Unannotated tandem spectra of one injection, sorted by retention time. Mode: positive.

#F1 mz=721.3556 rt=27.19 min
strong (>30%): 721.348 719.324 679.066 621.136 606.736 373.145 293.029 284.042 283.016 265.009
medium (5-30%): 719.488 681.192 561.294 440.340 367.122 351.134 308.278 275.027

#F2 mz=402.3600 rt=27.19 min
strong (>30%): 402.356 387.010 383.057 375.192 364.209 356.251 354.077 341.239 333.712 317.012 284.277 283.258 282.332 249.178 236.118 202.151 172.955 147.043

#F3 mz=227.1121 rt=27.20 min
strong (>30%): 218.100 212.141 209.957 207.989 206.110 204.093 200.952 188.079 184.969 180.950 175.146 174.981 166.958 157.105 146.063 138.963 104.955 83.053

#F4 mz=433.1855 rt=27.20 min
strong (>30%): 428.175 427.209 423.172 418.453 415.006 412.696 410.200 405.162 402.341 387.149 381.369 369.145 351.132 334.850 321.166 300.050 269.174 164.112

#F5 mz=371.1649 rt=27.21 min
strong (>30%): 371.163 369.350 354.884 344.048 335.002 296.714 178.946 105.067
medium (5-30%): 362.351 356.073 349.857 346.028 325.064 311.197 300.857 288.890 278.150 229.207

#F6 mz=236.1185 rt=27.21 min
strong (>30%): 236.116 227.257 227.119 223.944 222.811 219.173 214.920 213.926 212.985 211.042 209.948 205.120 200.945 194.150 175.025 166.932 155.918 116.844

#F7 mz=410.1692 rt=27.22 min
strong (>30%): 406.168 390.984 389.864 385.010 384.027 383.883 376.014 372.170 371.164 353.023 346.417 342.022 341.229 338.196 285.697 260.083 184.072 110.036

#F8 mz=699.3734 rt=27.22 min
strong (>30%): 663.116 647.064 641.027 463.933 441.347 440.348 439.344 410.839 363.958 288.086 155.147 120.089
medium (5-30%): 683.281 679.368 629.083 601.486 395.307 99.042

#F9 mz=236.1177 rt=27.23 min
strong (>30%): 236.116 227.113 219.178 203.144 170.962 145.017 127.006
medium (5-30%): 231.925 230.999 227.234 201.923 200.947 191.945 187.153 182.932 164.921 160.943 144.022

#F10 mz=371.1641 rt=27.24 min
strong (>30%): 371.164
medium (5-30%): 358.869 354.885 331.840 317.042 301.879 298.344 290.844 283.095 274.952 269.922 230.930 203.058 196.948 194.944 189.777 175.143 161.134

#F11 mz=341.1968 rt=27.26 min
strong (>30%): 339.295 323.183 321.381 317.169 309.900 309.694 293.860 287.081 285.139 273.894 268.878 268.125 267.121 255.256 201.030 150.061 147.079 107.046

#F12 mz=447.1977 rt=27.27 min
strong (>30%): 442.191 440.362 437.188 428.168 420.185 419.181 408.842 402.175 401.167 383.153 381.134 368.847 365.153 278.031 273.927
medium (5-30%): 445.695 373.114 300.284

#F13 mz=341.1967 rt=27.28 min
strong (>30%): 327.028 324.186 323.185 322.884 285.230 269.913 268.910 245.862 230.939 218.104 212.002 207.947 163.109 150.068 149.060 119.074 107.051 98.868

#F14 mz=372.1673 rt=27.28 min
strong (>30%): 372.163 370.359 348.891 341.242 340.029 330.379 324.892 323.892 318.865 312.388 304.900 295.161 269.054 257.000 236.121 224.993 204.932 161.132

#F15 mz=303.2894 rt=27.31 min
strong (>30%): 300.919 282.907 280.131 278.091 271.107 270.917 265.066 263.905 259.253 246.861 240.256 230.927 227.125 218.107 212.101 164.967 136.927 107.023

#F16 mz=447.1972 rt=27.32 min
strong (>30%): 444.191 442.185 427.769 424.183 423.175 420.282 420.175 419.176 413.165 406.004 405.167 402.174 401.165 383.158 337.148 304.844 301.368 159.123

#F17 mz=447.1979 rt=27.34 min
strong (>30%): 444.680 443.178 437.185 424.181 419.834 419.186 416.474 414.678 411.356 406.162 401.162 383.157 382.707 365.149 351.137 341.237 186.993 136.929

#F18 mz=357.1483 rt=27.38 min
strong (>30%): 357.145 339.383 333.033 315.030 312.286 312.082 311.892 306.907 282.894 280.160 276.933 270.786 268.079 262.920 251.917 237.936 186.987 113.059

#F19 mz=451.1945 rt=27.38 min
strong (>30%): 429.181 423.167 406.176 405.161 387.148 352.839 337.074
medium (5-30%): 441.184 427.078 424.190 407.295 406.348 384.156 362.154 353.995 351.086 341.226 319.078

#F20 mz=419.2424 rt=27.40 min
strong (>30%): 419.236
medium (5-30%): 410.690 404.262 403.183 390.886 376.356 373.364 369.370 368.037 347.020 329.139 301.064 298.980 289.891 253.020 234.860 177.092 172.976

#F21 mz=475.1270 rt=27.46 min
strong (>30%): 428.179 423.173 410.171 405.162 387.149 335.269 118.023
medium (5-30%): 453.200 448.184 433.410 405.887 404.194 369.138 351.186 341.794 323.044 148.123 135.120

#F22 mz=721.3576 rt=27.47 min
strong (>30%): 721.349 283.018
medium (5-30%): 719.333 701.250 697.096 695.093 677.066 670.838 663.057 658.711 619.719 518.806 517.276 433.187 405.166 371.161 283.057 177.109

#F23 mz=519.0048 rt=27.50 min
strong (>30%): 508.003 507.483 498.989 498.492 233.013 185.082 184.071 140.964
medium (5-30%): 517.407 517.113 503.089 501.698 498.141 493.186 430.822 421.065 352.134 133.098

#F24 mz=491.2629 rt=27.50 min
strong (>30%): 491.260 444.203 443.200 442.198 437.181 425.181 424.185 420.179 419.181 384.162 365.146
medium (5-30%): 471.361 468.115 438.192 383.156 339.045 308.906 252.998

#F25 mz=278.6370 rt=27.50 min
strong (>30%): 262.014 255.108 254.069 250.083 243.215 240.099 234.964 230.932 201.928 199.915 196.940 186.055 183.918 180.949 179.950 142.133 126.972 125.001

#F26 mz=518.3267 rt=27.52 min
strong (>30%): 518.324 184.073
medium (5-30%): 508.021 507.506 500.327 498.993 489.482 475.220 461.058 454.670 444.268 439.802 437.190 419.173 394.140 314.909 255.103 244.220

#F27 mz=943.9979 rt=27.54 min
strong (>30%): 944.001 941.579 900.326 897.279 822.982 760.630 719.336 549.366 343.262 341.293
medium (5-30%): 919.133 854.302 781.367 765.321 763.056 743.340 685.460 610.189

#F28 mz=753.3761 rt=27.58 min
strong (>30%): 741.639 737.323 728.331 714.549 693.844 646.405 631.079 589.278 583.323 505.201 494.357 479.353 404.226 387.116 342.329 317.027 228.094 136.048

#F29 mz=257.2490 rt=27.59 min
strong (>30%): 257.245 240.918 239.303 234.947 224.933 216.931 214.943 213.926 204.907 200.946 199.921 198.929 195.135 194.913 155.923 148.940
medium (5-30%): 236.940 159.045

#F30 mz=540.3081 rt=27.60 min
strong (>30%): 517.407 507.499 498.494 492.395 480.488 454.505 398.655
medium (5-30%): 536.487 507.538 505.094 500.465 489.975 487.812 479.993 451.482 415.139 251.028 226.107

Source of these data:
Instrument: maXis
Material: plant feed
Run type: medium control
Dose: 2 mg per 100 uL
Project: Autism MIA mouse model 20140808
Repository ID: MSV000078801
